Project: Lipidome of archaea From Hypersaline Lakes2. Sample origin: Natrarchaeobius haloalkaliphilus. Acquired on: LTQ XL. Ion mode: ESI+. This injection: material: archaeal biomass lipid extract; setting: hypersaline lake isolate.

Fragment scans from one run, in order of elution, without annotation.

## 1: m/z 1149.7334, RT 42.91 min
Vs > 50 %: m/z 1105.848; 1061.716; 899.498; 753.517; 705.577; 573.525; 529.260; 441.214; 383.378; 353.100; 309.321
S 15–50 %: m/z 973.917; 881.342; 841.840; 811.552; 709.447; 665.560; 559.691; 534.542; 485.124; 415.028; 381.252

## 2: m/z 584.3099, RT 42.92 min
Vs > 50 %: m/z 459.039
S 15–50 %: m/z 573.449; 450.528; 251.734; 221.194
M 4–15 %: m/z 574.201; 562.675; 561.903; 540.677; 539.907; 460.048; 399.077; 383.340; 376.989; 354.766; 339.362; 309.213; 273.981; 265.194; 199.242; 177.133; 133.139

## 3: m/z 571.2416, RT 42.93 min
Vs > 50 %: m/z 459.034
S 15–50 %: m/z 548.975; 527.203; 450.481; 341.773; 229.763; 221.245
M 4–15 %: m/z 549.638; 460.027; 386.008; 363.774; 357.403; 319.889; 317.737; 313.252; 295.702; 274.284; 265.200; 243.166; 207.793; 199.231
W ≤ 4 %: m/z 437.058

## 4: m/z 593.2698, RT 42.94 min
Vs > 50 %: m/z 584.138
M 4–15 %: m/z 585.182; 459.071
W ≤ 4 %: m/z 575.659; 562.281; 540.745; 539.924; 460.064; 450.347; 398.978; 383.327; 377.112; 355.008; 273.809; 251.826

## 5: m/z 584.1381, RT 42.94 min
Vs > 50 %: m/z 459.020
S 15–50 %: m/z 450.339; 221.141
M 4–15 %: m/z 564.506; 562.815; 561.990; 540.096; 460.025; 451.004; 398.690; 383.451; 376.800; 355.032; 353.197; 339.328; 309.318; 295.698; 265.249; 229.788; 177.212; 133.175
W ≤ 4 %: m/z 243.213

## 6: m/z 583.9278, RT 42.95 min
Vs > 50 %: m/z 458.994
S 15–50 %: m/z 450.376; 354.886; 221.106
M 4–15 %: m/z 564.606; 562.281; 539.961; 450.999; 445.388; 383.272; 376.884; 353.267; 332.854; 309.313; 265.228; 243.238; 207.821; 199.226; 177.197; 133.150
W ≤ 4 %: m/z 398.691; 317.811

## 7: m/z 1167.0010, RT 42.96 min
Vs > 50 %: m/z 1149.804
S 15–50 %: m/z 1150.817
M 4–15 %: m/z 1151.759; 899.698; 573.332; 485.354; 383.275; 353.179; 309.278
W ≤ 4 %: m/z 1147.931; 1061.750; 837.625; 749.553; 705.537; 691.143; 661.569; 617.367; 529.458; 441.383; 397.380; 339.367; 265.293

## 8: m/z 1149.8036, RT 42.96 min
Vs > 50 %: m/z 1105.712; 1061.581; 929.749; 899.601; 691.176; 661.423; 573.514; 485.389; 383.274; 309.223; 265.091
S 15–50 %: m/z 1062.648; 900.862; 841.627; 749.583; 735.254; 617.378; 529.440; 487.402; 459.550; 441.282; 339.302

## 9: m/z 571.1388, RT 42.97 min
Vs > 50 %: m/z 458.992
S 15–50 %: m/z 450.346; 363.706; 341.768; 273.821; 221.203
M 4–15 %: m/z 549.676; 548.923; 527.031; 459.935; 451.095; 407.989; 385.809; 357.290; 319.744; 309.222; 265.298; 243.272; 207.891; 199.239; 177.155; 133.133

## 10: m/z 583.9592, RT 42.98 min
Vs > 50 %: m/z 458.877
S 15–50 %: m/z 459.543; 450.436; 273.896; 221.192
M 4–15 %: m/z 562.658; 561.932; 540.081; 442.517; 398.815; 383.398; 376.783; 355.368; 339.178; 309.225; 265.238; 243.192; 199.253; 177.116
W ≤ 4 %: m/z 520.495; 353.286; 317.858

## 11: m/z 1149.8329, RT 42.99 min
Vs > 50 %: m/z 1061.814; 899.716; 753.780; 383.320
S 15–50 %: m/z 1043.555; 999.769; 867.654; 793.059; 751.284; 735.281; 705.436; 661.217; 617.162; 591.596; 573.636; 559.675; 557.721; 529.551; 397.474; 353.274; 309.336; 293.170

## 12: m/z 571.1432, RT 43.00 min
Vs > 50 %: m/z 458.993
S 15–50 %: m/z 549.072; 526.890; 450.491; 363.934; 341.984; 251.839; 229.745; 221.176
M 4–15 %: m/z 527.597; 419.419; 407.699; 386.288; 385.678; 357.370; 319.858; 313.352; 295.709; 273.710; 265.108; 177.180; 133.125

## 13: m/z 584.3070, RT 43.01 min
Vs > 50 %: m/z 459.047
S 15–50 %: m/z 574.118; 573.379; 450.543; 221.216
M 4–15 %: m/z 564.302; 562.704; 561.961; 540.174; 461.376; 460.064; 451.442; 398.766; 376.690; 355.426; 354.663; 339.352; 273.709; 265.199; 251.787; 243.297; 177.173

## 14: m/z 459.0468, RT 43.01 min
Vs > 50 %: m/z 451.034; 450.324
M 4–15 %: m/z 437.042; 428.361; 406.325; 251.759; 221.194; 133.168
W ≤ 4 %: m/z 441.170; 415.810; 415.040; 407.185; 353.026; 309.349; 295.826; 274.302; 265.273; 243.010; 239.232; 207.761; 199.226; 134.159

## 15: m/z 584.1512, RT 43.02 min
Vs > 50 %: m/z 458.851
S 15–50 %: m/z 459.535; 450.340; 273.834; 221.135
M 4–15 %: m/z 564.534; 562.097; 540.088; 451.030; 398.748; 383.345; 376.693; 354.825; 317.745; 295.684; 265.286; 251.750; 243.242; 207.766; 199.159; 177.120; 133.132

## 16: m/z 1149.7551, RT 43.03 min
Vs > 50 %: m/z 899.778; 691.696; 309.300
S 15–50 %: m/z 1106.923; 1105.990; 1061.766; 1043.195; 885.803; 749.375; 735.463; 705.445; 661.508; 617.217; 559.395; 529.463; 513.491; 485.298; 397.475; 383.325; 355.261; 353.377; 339.366

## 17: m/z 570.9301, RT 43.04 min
Vs > 50 %: m/z 458.981
S 15–50 %: m/z 450.411; 341.851; 273.824; 251.780; 229.788; 221.273
M 4–15 %: m/z 548.946; 547.354; 527.600; 526.915; 459.911; 385.807; 363.807; 357.224; 353.313; 319.715; 313.389; 295.728; 265.240; 177.211
W ≤ 4 %: m/z 309.279

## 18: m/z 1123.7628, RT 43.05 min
Vs > 50 %: m/z 1080.668; 1079.612; 991.836; 899.582; 749.400; 617.420; 529.395; 485.257; 441.420; 397.387; 357.264; 353.280
S 15–50 %: m/z 1105.676; 1036.713; 1036.017; 1035.386; 992.851; 793.663; 661.431; 573.518; 313.305; 265.184

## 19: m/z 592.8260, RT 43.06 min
Vs > 50 %: m/z 584.210
S 15–50 %: m/z 459.105
M 4–15 %: m/z 585.168
W ≤ 4 %: m/z 583.139; 576.197; 575.463; 562.219; 540.202; 459.993; 450.297; 443.176; 420.997; 398.737; 383.399; 376.750; 355.004; 339.181; 295.745; 251.787; 229.797; 221.173; 177.149

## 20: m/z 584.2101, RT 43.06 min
Vs > 50 %: m/z 458.960
S 15–50 %: m/z 450.433
M 4–15 %: m/z 564.366; 561.959; 540.139; 459.962; 415.032; 398.731; 376.899; 354.696; 317.796; 309.300; 273.778; 265.283; 243.229; 221.172; 199.248; 177.182; 133.170
W ≤ 4 %: m/z 406.198; 383.137; 252.301

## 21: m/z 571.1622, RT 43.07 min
Vs > 50 %: m/z 458.950
S 15–50 %: m/z 549.142; 527.172; 450.429; 386.019; 363.830; 342.030; 273.787; 251.750; 221.267
M 4–15 %: m/z 548.461; 419.325; 407.777; 397.285; 357.332; 319.944; 313.344; 309.295; 265.324; 199.210; 177.188; 133.138

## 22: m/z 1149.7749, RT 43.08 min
Vs > 50 %: m/z 1061.893; 899.669; 661.382; 617.419; 573.500; 397.341; 353.291
S 15–50 %: m/z 1105.540; 1044.604; 974.685; 973.911; 900.775; 841.575; 811.469; 798.939; 793.512; 750.542; 749.567; 529.282; 485.318; 442.349; 265.292

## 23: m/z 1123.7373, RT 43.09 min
Vs > 50 %: m/z 1079.529; 899.504; 705.215; 397.273; 353.282; 313.307
S 15–50 %: m/z 1080.563; 1035.874; 900.481; 859.484; 771.749; 753.361; 661.375; 617.407; 573.265; 531.631; 529.446; 441.171; 357.183; 314.338; 289.038; 265.220

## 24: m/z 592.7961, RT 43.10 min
Vs > 50 %: m/z 584.668; 583.900
S 15–50 %: m/z 459.125
M 4–15 %: m/z 460.062; 399.014; 295.790; 273.852; 251.918
W ≤ 4 %: m/z 575.659; 562.724; 561.945; 540.190; 451.095; 450.201; 442.946; 421.003; 383.400; 376.846; 354.719; 317.834; 177.192; 133.123

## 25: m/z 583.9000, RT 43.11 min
Vs > 50 %: m/z 458.998
S 15–50 %: m/z 450.530
M 4–15 %: m/z 564.459; 562.091; 539.926; 398.807; 383.390; 376.849; 354.906; 353.395; 339.394; 309.278; 295.784; 273.838; 265.300; 221.237; 199.165; 177.046; 133.107
W ≤ 4 %: m/z 540.665; 406.000; 243.282

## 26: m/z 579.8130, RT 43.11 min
Vs > 50 %: m/z 570.970
S 15–50 %: m/z 571.636; 459.125
M 4–15 %: m/z 561.154; 527.226
W ≤ 4 %: m/z 572.581; 563.216; 562.300; 549.313; 460.098; 450.290; 429.949; 408.002; 386.462; 385.748; 363.806; 357.340; 341.864; 319.936; 313.278; 295.752; 177.152

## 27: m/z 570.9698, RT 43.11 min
Vs > 50 %: m/z 459.020
S 15–50 %: m/z 450.523; 341.941; 221.211
M 4–15 %: m/z 549.581; 548.937; 547.362; 527.104; 459.919; 407.846; 385.764; 363.739; 357.347; 319.778; 313.303; 295.745; 273.802; 265.215; 243.135; 199.160; 177.196; 133.176

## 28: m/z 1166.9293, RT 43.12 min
Vs > 50 %: m/z 1150.689; 1149.786
M 4–15 %: m/z 1151.785; 1149.155; 529.462; 485.427; 441.338; 353.253; 339.313; 309.334
W ≤ 4 %: m/z 1147.866; 1105.756; 1061.741; 900.570; 899.565; 705.385; 661.454; 617.434; 573.378; 397.310; 383.262; 265.313

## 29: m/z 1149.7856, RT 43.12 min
Vs > 50 %: m/z 1105.813; 899.745; 647.523; 529.342; 383.234; 353.266
S 15–50 %: m/z 1107.021; 1062.876; 1061.824; 911.663; 837.780; 797.860; 779.559; 691.736; 616.431; 573.526; 557.294; 487.312; 441.248; 355.342; 309.381; 265.318

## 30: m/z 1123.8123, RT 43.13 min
Vs > 50 %: m/z 899.800; 841.978; 661.370; 617.623; 397.287; 357.021; 353.326; 309.223; 265.111
S 15–50 %: m/z 1035.671; 974.065; 929.497; 903.741; 749.529; 708.914; 705.644; 621.517; 577.150; 574.322; 573.400; 531.400; 441.363

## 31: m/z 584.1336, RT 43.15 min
Vs > 50 %: m/z 458.829
S 15–50 %: m/z 540.134; 459.492; 450.446; 221.277
M 4–15 %: m/z 564.498; 561.920; 415.133; 406.258; 398.801; 383.425; 376.852; 354.802; 353.331; 339.375; 309.242; 295.721; 273.750; 265.110; 243.290; 177.185; 133.159

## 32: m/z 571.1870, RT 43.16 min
Vs > 50 %: m/z 459.041
S 15–50 %: m/z 549.079; 527.148; 450.374; 363.817; 341.995; 229.778; 221.256
M 4–15 %: m/z 562.396; 460.029; 451.072; 385.971; 357.305; 319.831; 317.759; 313.272; 309.284; 295.720; 265.138; 243.141; 177.196; 133.155

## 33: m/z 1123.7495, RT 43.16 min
Vs > 50 %: m/z 1081.087; 1079.593; 899.652; 639.596; 485.492; 441.312; 397.375; 357.188; 313.351
S 15–50 %: m/z 1105.652; 1080.252; 904.918; 885.595; 749.606; 727.625; 709.251; 705.509; 661.535; 617.468; 529.268; 486.674; 353.417

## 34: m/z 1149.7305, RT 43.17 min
Vs > 50 %: m/z 1106.816; 1061.742; 911.690; 899.613; 841.696; 661.594; 573.587; 441.359; 397.297; 383.277; 353.287; 339.400; 309.366; 265.167; 263.173
S 15–50 %: m/z 1105.629; 1050.861; 973.888; 867.902; 617.520; 603.276; 486.350

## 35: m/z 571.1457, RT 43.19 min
Vs > 50 %: m/z 458.865
S 15–50 %: m/z 548.965; 527.097; 459.552; 450.474; 385.910; 363.787; 357.249; 341.798; 319.721; 313.243; 273.754; 251.749; 221.198
M 4–15 %: m/z 549.584; 342.411; 309.166; 295.774; 265.290; 243.200; 207.766; 177.134

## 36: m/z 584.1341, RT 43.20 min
Vs > 50 %: m/z 459.014
S 15–50 %: m/z 450.452
M 4–15 %: m/z 564.436; 562.169; 539.921; 460.002; 398.942; 383.337; 376.985; 354.964; 353.374; 273.739; 265.232; 251.927; 229.753; 177.201; 133.130
W ≤ 4 %: m/z 414.672; 397.145; 332.871; 317.704; 309.331

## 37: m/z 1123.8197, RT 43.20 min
Vs > 50 %: m/z 899.635; 573.347; 441.262; 357.358; 353.304
S 15–50 %: m/z 1079.704; 1035.825; 1017.724; 903.497; 881.328; 797.552; 753.837; 749.538; 706.476; 705.297; 485.400; 399.390; 397.332; 313.376; 311.308; 309.112; 265.254

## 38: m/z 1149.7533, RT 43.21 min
Vs > 50 %: m/z 1061.818; 899.558
S 15–50 %: m/z 1105.877; 1017.660; 900.471; 811.673; 705.383; 691.393; 661.398; 617.505; 603.501; 573.307; 531.374; 529.576; 485.278; 397.475; 353.196; 339.315; 309.179; 265.242
M 4–15 %: m/z 974.110; 797.812

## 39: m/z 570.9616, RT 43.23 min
Vs > 50 %: m/z 459.052
S 15–50 %: m/z 527.046; 450.350; 385.873; 341.849
M 4–15 %: m/z 549.118; 547.491; 429.832; 407.940; 363.934; 357.396; 319.920; 313.279; 309.272; 295.700; 273.861; 265.217; 243.163; 229.977; 221.160; 207.773; 133.106

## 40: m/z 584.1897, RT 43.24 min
Vs > 50 %: m/z 458.797
S 15–50 %: m/z 459.549; 450.500; 273.863
M 4–15 %: m/z 564.396; 562.271; 540.081; 414.975; 399.044; 397.386; 383.399; 376.888; 354.725; 353.319; 339.273; 309.319; 295.745; 265.048; 243.256; 221.186; 177.117
W ≤ 4 %: m/z 407.054

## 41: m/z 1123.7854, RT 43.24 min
Vs > 50 %: m/z 1079.677; 485.542; 357.328
S 15–50 %: m/z 1035.812; 991.926; 900.574; 899.659; 749.522; 709.516; 705.513; 665.233; 617.371; 595.774; 573.564; 529.157; 441.334; 401.078; 397.201; 353.223; 313.302; 309.313; 265.304

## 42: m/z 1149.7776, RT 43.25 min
Vs > 50 %: m/z 1061.595; 899.967; 441.459; 353.130; 309.350
S 15–50 %: m/z 1106.159; 1044.806; 955.660; 841.381; 797.672; 752.872; 709.646; 705.622; 691.812; 661.502; 617.369; 574.480; 573.398; 529.514; 485.385; 397.312; 337.329

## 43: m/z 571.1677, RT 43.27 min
Vs > 50 %: m/z 459.035
S 15–50 %: m/z 549.014; 527.070; 450.352; 385.980; 363.813; 357.393; 341.917; 221.200
M 4–15 %: m/z 451.124; 436.747; 414.923; 353.217; 319.894; 313.264; 265.190; 243.228; 229.830; 207.820; 199.195; 177.224; 133.084

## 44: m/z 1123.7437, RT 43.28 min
Vs > 50 %: m/z 1079.784; 1035.889; 749.596; 577.359; 529.381; 441.477; 357.327; 309.255
S 15–50 %: m/z 991.739; 899.703; 860.578; 816.492; 811.810; 793.558; 661.280; 639.589; 621.134; 573.411; 485.366; 401.133; 397.390; 353.284

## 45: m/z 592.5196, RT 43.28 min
Vs > 50 %: m/z 583.930
S 15–50 %: m/z 584.655; 459.137
M 4–15 %: m/z 562.258; 540.126; 377.016; 355.050
W ≤ 4 %: m/z 576.065; 575.349; 465.106; 460.019; 450.295; 420.933; 398.738; 383.396; 317.887; 295.705; 265.209; 251.821; 229.761; 221.178; 133.040

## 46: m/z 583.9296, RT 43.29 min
Vs > 50 %: m/z 458.975
S 15–50 %: m/z 251.820; 221.201
M 4–15 %: m/z 564.521; 562.114; 540.177; 398.806; 383.188; 376.866; 354.969; 339.387; 273.847; 265.254; 207.841; 199.188; 177.155; 133.172
W ≤ 4 %: m/z 520.566; 460.009; 441.297; 353.336; 309.170

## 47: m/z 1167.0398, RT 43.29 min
Vs > 50 %: m/z 1149.704
S 15–50 %: m/z 1150.758
M 4–15 %: m/z 1151.771; 1147.868; 485.500; 397.294; 383.341; 353.360
W ≤ 4 %: m/z 1163.929; 1106.587; 1061.572; 900.742; 899.612; 793.478; 705.493; 661.459; 617.243; 573.394; 529.435; 339.319; 309.319; 265.188

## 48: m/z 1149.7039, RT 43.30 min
Vs > 50 %: m/z 1105.672; 1061.752; 899.682; 397.280; 383.160; 353.250
S 15–50 %: m/z 1106.927; 1017.923; 900.751; 797.609; 705.681; 691.640; 679.556; 647.602; 646.158; 617.378; 575.489; 559.660; 529.284; 469.505; 441.399; 381.259

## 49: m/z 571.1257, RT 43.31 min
Vs > 50 %: m/z 458.961
S 15–50 %: m/z 526.956; 450.524; 363.887; 341.899; 251.792; 221.189
M 4–15 %: m/z 549.025; 547.520; 527.638; 460.044; 407.805; 385.955; 357.280; 319.687; 317.820; 295.827; 273.799; 265.310; 199.256; 177.119
W ≤ 4 %: m/z 309.334

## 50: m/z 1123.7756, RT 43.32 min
Vs > 50 %: m/z 1079.776; 1035.711; 899.593; 797.367; 573.414; 485.408; 441.426; 397.441; 357.359; 353.250
S 15–50 %: m/z 1036.774; 947.821; 885.580; 837.463; 793.520; 771.819; 753.686; 661.318; 529.418; 486.401; 400.873; 311.282

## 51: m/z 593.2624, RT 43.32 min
Vs > 50 %: m/z 584.650; 583.969
S 15–50 %: m/z 459.139
W ≤ 4 %: m/z 585.660; 576.121; 575.418; 574.707; 562.282; 540.371; 460.048; 450.154; 443.078; 420.802; 399.018; 376.754; 354.992; 339.356; 317.879; 295.794; 251.735; 229.879; 221.219

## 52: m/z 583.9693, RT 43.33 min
Vs > 50 %: m/z 459.003
S 15–50 %: m/z 450.473
M 4–15 %: m/z 562.465; 540.245; 459.955; 399.002; 376.699; 354.670; 339.303; 273.826; 265.093; 243.218; 221.271; 199.149; 177.144; 133.161
W ≤ 4 %: m/z 414.960; 397.133; 377.436; 353.224; 317.758; 309.279

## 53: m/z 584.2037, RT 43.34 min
Vs > 50 %: m/z 458.811
S 15–50 %: m/z 459.466; 376.961; 251.786; 221.215
M 4–15 %: m/z 564.451; 562.569; 561.877; 540.617; 539.946; 420.709; 398.851; 383.401; 354.821; 317.854; 309.146; 295.734; 265.258; 243.307; 199.165; 177.102
W ≤ 4 %: m/z 353.347

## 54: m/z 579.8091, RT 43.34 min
Vs > 50 %: m/z 571.007
S 15–50 %: m/z 571.657; 459.092
W ≤ 4 %: m/z 563.221; 562.309; 561.052; 549.322; 527.272; 459.979; 429.883; 407.983; 385.696; 363.828; 357.288; 341.980; 313.332; 295.679; 273.863; 251.779; 229.908; 221.176; 133.085

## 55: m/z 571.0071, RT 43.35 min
Vs > 50 %: m/z 458.882
S 15–50 %: m/z 548.958; 527.126; 459.533; 450.461; 363.941; 341.869; 319.921; 295.707; 273.762; 251.732; 229.814; 221.232; 133.159
M 4–15 %: m/z 385.911; 357.253; 317.779; 313.341; 265.223; 207.754; 199.164; 177.192

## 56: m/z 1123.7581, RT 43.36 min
Vs > 50 %: m/z 1035.745; 991.769; 899.745; 661.398; 573.531; 529.400; 485.132; 357.405; 313.366; 311.266; 265.278
S 15–50 %: m/z 1079.850; 947.925; 797.485; 753.435; 683.784; 665.228; 621.275; 397.445; 353.264; 337.081; 309.274

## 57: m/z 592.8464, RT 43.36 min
Vs > 50 %: m/z 583.939
S 15–50 %: m/z 584.592; 459.079
M 4–15 %: m/z 585.206; 273.864
W ≤ 4 %: m/z 576.596; 575.579; 562.227; 540.750; 531.092; 460.073; 420.810; 398.940; 383.388; 376.901; 354.778; 339.350; 251.885; 229.813; 221.230; 177.222; 133.162

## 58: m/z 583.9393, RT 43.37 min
Vs > 50 %: m/z 459.031
S 15–50 %: m/z 450.276; 251.823; 221.221
M 4–15 %: m/z 564.634; 562.166; 540.089; 450.940; 398.674; 383.319; 376.863; 354.933; 339.205; 309.198; 295.744; 265.284; 243.217; 177.129; 133.139
W ≤ 4 %: m/z 459.854; 414.980; 317.834

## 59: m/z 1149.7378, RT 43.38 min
Vs > 50 %: m/z 1105.860; 1061.801; 1017.841; 899.430; 867.592; 709.541; 617.412; 573.336; 530.631; 529.407; 485.243; 441.314; 353.145; 309.290
S 15–50 %: m/z 1106.815; 1062.829; 1043.626; 911.736; 823.638; 811.571; 753.529; 575.389

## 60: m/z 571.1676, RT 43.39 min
Vs > 50 %: m/z 458.823
S 15–50 %: m/z 459.473; 450.458; 385.828; 364.008; 341.956; 319.884; 273.840; 251.741; 221.222
M 4–15 %: m/z 549.672; 548.917; 547.435; 527.594; 526.891; 436.813; 357.281; 339.866; 295.768; 265.200; 243.126; 177.127
